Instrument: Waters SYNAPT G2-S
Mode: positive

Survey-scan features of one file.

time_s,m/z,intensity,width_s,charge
601,149.108,3.2e2,100,-
601,303.105,3.1e2,200,-
601,284.330,2.7e2,128,-
601,289.154,2.6e2,25,-
601,130.160,2.6e2,25,-
601,127.087,2.5e2,33,-
606,375.215,1.2e3,48,-
606,455.333,1.1e3,15,-
606,193.131,6.1e2,23,-
606,318.125,3.7e2,48,-
606,114.092,3.0e2,160,-
606,273.132,2.6e2,25,-
606,163.123,2.6e2,84,-
606,165.049,2.6e2,88,-
606,489.194,2.2e2,44,-
609,284.295,1.6e3,23,-
609,331.209,8.1e2,48,1
609,109.076,6.4e2,140,-
609,352.897,5.2e2,183,-
609,429.245,4.8e2,40,-
609,705.132,2.7e2,43,-
613,441.319,6.7e2,28,-
613,326.378,5.4e2,72,-
613,427.340,4.8e2,28,-
613,420.884,3.9e2,56,-
613,284.822,3.8e2,64,-
613,352.810,3.7e2,69,-
613,293.170,3.0e2,20,-
613,347.131,3.0e2,132,-
613,175.099,2.4e2,28,-
618,495.339,9.5e2,15,-
618,274.171,5.1e2,115,-
618,188.119,3.7e2,28,-
618,226.161,3.5e2,36,-
618,190.098,2.9e2,100,-
618,204.113,2.0e2,28,-
621,337.104,7.4e2,108,-
621,218.109,6.9e2,128,-
621,292.071,3.7e2,53,-
621,343.173,3.5e2,56,-
621,802.792,3.4e2,21,-
621,572.834,3.4e2,48,-
621,260.898,3.4e2,131,-
621,259.154,2.6e2,39,-
621,121.077,2.4e2,48,-
621,361.233,2.3e2,20,-
621,761.567,2.2e2,56,-
621,174.093,2.0e2,23,-
621,684.206,2.0e2,56,-
626,243.121,9.0e2,240,-
626,301.162,7.3e2,132,-
626,268.851,4.3e2,51,-
626,786.823,3.8e2,100,-
626,329.193,3.5e2,87,-
626,693.450,3.1e2,31,-
626,164.144,2.2e2,28,-
626,120.081,1.9e2,28,-
629,367.151,7.6e2,20,-
629,271.152,7.6e2,179,-
629,326.886,4.8e2,164,-
629,136.022,4.3e2,81,-
629,504.846,2.9e2,59,-
634,135.003,5.6e2,163,-
634,164.106,3.4e2,67,-
634,311.259,2.9e2,33,-
634,472.814,2.9e2,16,-
634,375.253,1.7e2,23,-
637,441.356,1.6e3,16,-
637,259.116,4.2e2,59,-
641,176.119,5.2e2,179,-
641,514.869,4.2e2,20,-
641,199.096,2.6e2,20,-
641,178.159,2.3e2,60,-
641,546.815,1.6e2,28,-
645,650.846,6.0e2,95,-
645,551.406,6.0e2,20,-
645,550.903,4.8e2,21,-
645,561.367,4.5e2,28,-
645,227.126,3.5e2,132,-
645,194.129,3.0e2,64,-
645,465.172,2.8e2,156,-
645,456.836,2.3e2,84,-
645,377.211,2.2e2,43,-
645,139.051,1.8e2,33,-
649,123.092,1.3e3,231,-
649,582.860,7.2e2,59,-
649,373.119,5.0e2,41,-
649,255.120,4.1e2,144,-
649,195.124,3.5e2,176,-
649,533.219,2.8e2,49,-
649,172.153,2.8e2,103,-
649,232.170,2.8e2,72,-
649,229.068,2.7e2,71,-
649,682.796,2.7e2,64,-
649,175.123,2.3e2,59,-
649,152.082,2.1e2,79,-
654,174.128,9.4e2,124,-
654,315.177,8.5e2,143,-
654,301.142,5.8e2,31,-
654,187.094,5.3e2,174,-
654,178.134,4.3e2,39,-
654,294.939,4.0e2,56,-
654,410.849,3.8e2,131,-
654,817.664,3.4e2,28,-
654,302.078,3.0e2,80,-
654,135.092,3.0e2,132,-
654,382.316,2.8e2,56,-
654,124.923,2.6e2,64,-
654,150.092,2.5e2,56,-
654,685.205,2.0e2,33,-
654,493.228,1.6e2,24,-
657,430.913,1.3e3,148,-
657,375.214,1.1e3,256,1
657,261.131,1.1e3,248,-
657,357.147,9.6e2,36,1
657,139.098,4.8e2,59,-
657,181.108,4.3e2,33,-
657,352.104,4.0e2,59,-
657,293.172,3.8e2,28,-
657,498.898,3.7e2,33,-
657,286.954,3.3e2,20,-
657,598.834,3.2e2,76,-
657,333.151,2.9e2,44,-
657,273.132,2.9e2,77,-
657,297.236,2.9e2,36,-
657,235.131,2.7e2,84,-
657,162.113,2.6e2,56,-
657,191.129,2.5e2,103,-
657,624.846,2.4e2,56,-
657,218.920,2.3e2,36,-
657,180.102,2.2e2,79,-
662,317.121,1.7e3,240,-
662,273.094,1.4e3,244,-
662,582.402,1.2e3,12,-
662,579.923,9.3e2,15,-
662,201.111,4.2e2,75,-
662,614.809,3.0e2,103,-
662,702.857,2.9e2,36,-
662,192.113,2.9e2,63,-
662,144.929,2.8e2,108,-
665,125.108,1.2e3,240,-
665,158.097,8.5e2,216,-
665,582.865,7.3e2,67,-
665,285.204,4.9e2,212,-
665,802.800,3.9e2,52,-
665,133.077,3.0e2,92,-
665,152.022,2.9e2,24,-
665,447.894,2.9e2,36,-
665,463.875,2.8e2,51,-
665,845.698,2.8e2,108,-
665,656.794,2.7e2,84,-
665,184.113,2.7e2,80,-
665,359.205,2.6e2,56,-
665,207.097,2.2e2,39,-
669,162.104,5.8e2,28,-
669,530.847,4.1e2,167,-
669,179.118,2.8e2,151,-
669,258.139,2.8e2,33,-
669,172.112,2.5e2,31,-
669,114.894,2.4e2,28,-
669,141.103,2.4e2,39,-
669,261.146,2.0e2,39,-
669,232.812,1.8e2,36,-
673,355.154,7.6e2,20,-
673,152.119,6.3e2,134,-
673,164.118,4.8e2,136,-
673,149.083,4.7e2,87,-
673,381.107,4.3e2,23,-
673,151.123,4.2e2,116,-
673,371.126,3.7e2,20,-
673,190.134,3.2e2,80,-
673,724.778,2.8e2,44,-
673,379.903,2.7e2,44,-
673,200.238,1.9e2,49,-
677,611.419,9.8e2,24,-
677,598.836,5.8e2,84,-
677,215.089,5.8e2,215,-
677,218.112,5.4e2,16,-
677,718.833,5.3e2,44,-
677,164.145,3.5e2,20,-
677,155.154,3.1e2,48,-
677,458.280,2.9e2,20,-
677,384.844,2.8e2,99,-
677,221.162,2.7e2,48,-
681,216.128,5.3e2,203,-
681,274.871,3.9e2,44,-
681,244.924,3.8e2,127,-
681,147.092,3.6e2,231,-
681,149.108,3.1e2,28,-
681,488.871,2.8e2,84,-
685,405.172,6.8e2,39,-
685,252.875,3.0e2,36,-
685,520.820,2.4e2,41,-
690,650.851,6.4e2,79,-
690,289.125,5.2e2,207,-
690,350.257,3.7e2,51,-
690,168.114,3.6e2,100,-
690,792.770,3.2e2,107,-
690,385.291,3.1e2,28,-
690,130.160,3.0e2,80,-
690,127.087,2.6e2,52,-
690,190.108,2.5e2,24,-
690,139.915,2.4e2,31,-
690,354.895,2.4e2,44,-
693,189.052,3.0e2,135,-
693,818.775,2.9e2,100,-
693,151.086,2.8e2,126,-
693,126.067,2.7e2,28,-
696,137.108,8.6e2,231,-
696,271.188,7.8e2,235,-
696,637.965,6.3e2,20,-
696,180.114,5.6e2,44,-
696,280.097,4.0e2,71,-
696,259.914,3.1e2,56,-
696,639.707,3.0e2,20,-
696,120.081,2.8e2,111,-
696,702.867,2.7e2,31,-
696,207.124,2.6e2,107,-
696,708.359,2.1e2,15,-
696,199.095,2.1e2,24,-
701,644.002,4.8e2,20,-
701,605.998,4.8e2,21,3
701,285.128,4.6e2,36,-
701,107.061,4.2e2,163,-
701,153.103,4.0e2,96,-
701,645.365,3.6e2,23,-
701,669.990,3.2e2,16,-
701,329.230,2.9e2,36,-
701,650.023,2.8e2,20,-
701,396.871,2.7e2,28,-
701,113.071,2.6e2,36,-
701,182.190,2.1e2,59,-
705,565.996,7.5e2,24,-
705,579.020,7.3e2,16,-
705,615.346,6.4e2,21,3
705,624.697,6.1e2,16,-
705,595.345,5.7e2,44,3
705,669.322,5.5e2,16,-
705,630.021,4.9e2,23,-
705,165.102,4.6e2,156,-
705,452.831,4.1e2,33,-
705,664.001,4.0e2,16,-
705,635.680,3.8e2,31,-
705,608.366,3.8e2,21,-
705,649.996,3.1e2,24,-
705,174.103,2.6e2,59,-
705,134.097,2.6e2,116,-
709,619.976,6.7e2,24,3
709,571.320,6.7e2,28,3
709,599.019,6.1e2,16,-
709,586.327,5.7e2,24,-
709,634.650,5.2e2,24,3
709,190.912,4.7e2,136,-
709,625.299,4.6e2,21,3
709,654.649,4.6e2,20,-
709,639.973,4.5e2,28,-
709,591.318,3.4e2,24,3
709,581.007,3.4e2,28,-
709,150.977,3.3e2,183,-
709,610.353,3.2e2,24,-
709,126.086,2.8e2,39,-
709,221.140,2.4e2,33,-
713,585.995,1.1e3,28,-
713,600.672,1.1e3,23,3
713,610.961,7.8e2,23,-
713,584.345,7.5e2,24,3
713,136.113,6.7e2,123,-
713,570.004,6.0e2,23,-
713,564.344,5.3e2,20,3
713,576.978,4.5e2,44,-
713,593.687,4.3e2,16,3
713,844.445,4.2e2,20,2
713,823.471,4.1e2,20,-
713,566.663,3.1e2,20,-
713,815.483,2.6e2,23,-
717,556.643,1.2e3,15,3
717,551.320,1.2e3,28,3
717,462.861,1.0e3,136,-
717,580.672,8.3e2,24,-
717,541.971,7.7e2,24,-
717,575.948,6.9e2,24,-
717,771.459,6.2e2,28,-
717,596.285,6.0e2,23,-
717,605.301,5.9e2,23,3
717,485.299,5.5e2,33,-
717,139.123,5.2e2,200,-
717,430.390,4.2e2,64,-
717,801.455,4.1e2,28,-
717,827.933,4.1e2,20,-
717,555.326,3.8e2,20,-
717,204.124,3.7e2,144,-
717,547.294,3.4e2,20,-
717,576.282,3.4e2,31,3
717,537.310,3.1e2,41,-
717,216.130,3.0e2,44,-
717,556.286,2.7e2,31,-
717,240.004,2.3e2,39,-
721,808.404,9.3e2,28,2
721,138.103,9.1e2,228,-
721,830.414,8.3e2,20,2
721,779.445,7.7e2,23,2
721,822.426,7.7e2,16,2
721,800.413,6.9e2,28,2
721,757.431,6.8e2,20,2
721,590.624,6.8e2,28,3
721,534.994,6.5e2,20,3
721,570.624,6.0e2,15,-
721,838.403,5.8e2,28,-
721,816.390,5.8e2,23,2
721,522.304,5.6e2,16,-
721,735.422,5.5e2,20,2
721,793.472,5.2e2,33,-
721,794.378,4.7e2,36,1
721,805.924,4.4e2,28,-
721,562.302,4.2e2,23,-
721,750.351,3.7e2,20,-
721,167.118,3.4e2,159,-
721,585.296,3.4e2,33,3
721,155.155,2.8e2,75,-
721,118.066,2.6e2,71,-
721,802.791,2.6e2,39,-
721,720.845,2.3e2,23,-
724,705.420,1.1e3,20,2
724,713.411,1.1e3,28,2
724,786.390,1.1e3,20,2
724,764.374,9.5e2,24,2
724,756.390,7.8e2,24,2
724,778.402,7.5e2,20,2
724,749.448,6.3e2,20,2
724,536.645,6.1e2,36,-
724,527.293,5.9e2,20,-
724,772.362,5.6e2,20,2
724,175.133,5.4e2,92,-
724,702.940,5.2e2,20,-
724,680.931,4.5e2,28,-
724,727.432,4.4e2,36,2
724,724.953,4.0e2,28,-
724,623.380,2.8e2,36,-
724,245.115,2.3e2,51,-
729,691.395,9.8e2,24,2
729,166.086,9.5e2,28,-
729,720.352,9.0e2,16,-
729,150.103,7.7e2,223,-
729,658.916,6.1e2,20,-
729,712.361,6.0e2,20,-
729,728.335,5.3e2,23,-
729,669.380,5.1e2,31,-
729,370.869,4.7e2,51,-
729,415.151,3.3e2,21,-
729,292.072,3.1e2,41,-
729,688.914,2.9e2,24,-
732,631.111,2.2e3,16,1
732,625.356,6.7e2,36,2
732,639.381,6.3e2,20,-
732,742.361,6.2e2,24,2
732,676.321,6.2e2,24,-
732,661.394,5.9e2,28,-
732,683.409,5.6e2,20,-
732,617.366,5.2e2,24,2
732,698.337,4.9e2,28,2
732,684.310,4.8e2,16,-
732,581.336,4.4e2,44,-
732,734.373,4.4e2,28,2
732,654.305,4.1e2,24,-
732,632.298,4.1e2,16,-
732,595.858,3.7e2,24,-
732,573.344,3.5e2,20,-
732,504.844,3.0e2,103,-
732,157.085,2.5e2,39,-
732,122.072,2.5e2,52,-
732,386.843,2.3e2,28,-
737,467.205,8.6e2,24,-
737,647.369,6.4e2,20,-
737,690.350,5.3e2,31,2
737,463.277,4.5e2,28,-
737,136.087,4.4e2,183,-
737,570.865,4.1e2,21,-
737,610.286,4.0e2,21,-
737,592.876,3.8e2,23,2
737,368.426,3.3e2,51,-
737,662.300,3.0e2,33,-
737,130.159,2.7e2,59,-
741,255.121,5.4e2,56,-
741,483.181,5.2e2,20,-
741,381.109,4.3e2,107,-
741,438.854,2.9e2,36,-
741,220.114,2.3e2,52,-
741,134.097,2.0e2,36,-
745,414.271,5.2e2,35,-
745,239.088,5.0e2,52,-
745,311.254,5.0e2,56,-
745,581.327,4.7e2,20,-
745,124.076,4.0e2,199,-
745,154.098,3.5e2,47,-
745,227.127,3.1e2,24,-
745,376.216,2.8e2,51,-
745,152.082,2.4e2,72,-
745,362.149,1.8e2,28,-
749,705.131,1.5e3,16,-
749,355.283,8.4e2,20,-
